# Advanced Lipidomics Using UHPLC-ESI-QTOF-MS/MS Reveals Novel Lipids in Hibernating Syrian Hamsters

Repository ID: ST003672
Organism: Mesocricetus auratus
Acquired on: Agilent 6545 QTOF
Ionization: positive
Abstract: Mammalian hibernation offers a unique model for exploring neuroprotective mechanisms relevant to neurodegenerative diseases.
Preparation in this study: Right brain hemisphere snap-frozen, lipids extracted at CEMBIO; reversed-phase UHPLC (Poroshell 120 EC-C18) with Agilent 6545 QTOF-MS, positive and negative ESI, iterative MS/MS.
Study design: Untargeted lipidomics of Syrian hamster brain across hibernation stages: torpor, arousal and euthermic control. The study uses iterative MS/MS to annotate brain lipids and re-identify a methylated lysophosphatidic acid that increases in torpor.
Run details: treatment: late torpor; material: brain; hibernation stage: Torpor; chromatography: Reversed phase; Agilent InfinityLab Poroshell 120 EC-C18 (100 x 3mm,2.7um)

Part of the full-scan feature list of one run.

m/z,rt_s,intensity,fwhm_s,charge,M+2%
150.127,1039,5.2e2,84,-,-
893.827,1039,4.6e2,17,-,-
399.022,1040,9.4e2,340,-,-
413.266,1040,7.0e2,138,-,-
585.445,1041,5.9e2,45,-,-
680.481,1041,5.3e2,15,-,-
142.140,1042,1.2e3,9,-,-
138.091,1042,5.8e2,17,-,-
439.147,1042,5.4e2,26,-,-
446.259,1042,5.4e2,41,-,-
528.438,1042,5.0e2,9,-,-
699.014,1042,4.4e2,8,-,-
456.285,1043,1.4e3,358,-,-
214.982,1043,6.0e2,60,-,-
538.396,1043,5.6e2,29,-,-
774.982,1043,5.2e2,41,-,-
122.054,1043,4.8e2,20,-,-
200.165,1043,4.8e2,11,-,-
469.318,1043,4.4e2,10,-,-
100.112,1044,1.5e3,192,-,-
243.978,1044,1.2e3,51,-,-
103.956,1044,5.4e2,9,-,-
320.294,1044,5.2e2,51,-,-
824.764,1044,4.9e2,14,-,-
116.053,1044,4.6e2,8,-,-
533.976,1044,4.5e2,10,-,-
632.997,1044,4.5e2,17,-,-
213.196,1044,4.4e2,9,-,-
553.530,1044,4.4e2,24,-,-
742.992,1045,7.9e2,170,-,-
228.196,1045,6.0e2,42,-,-
440.358,1045,5.1e2,10,-,-
341.227,1045,4.7e2,11,-,-
558.437,1046,7.5e2,22,-,-
989.921,1046,6.7e2,35,1,-
372.346,1046,5.4e2,6,-,-
356.333,1047,9.7e2,164,-,-
477.368,1047,7.2e2,296,-,-
484.411,1047,6.0e2,25,-,-
538.948,1047,5.3e2,53,-,-
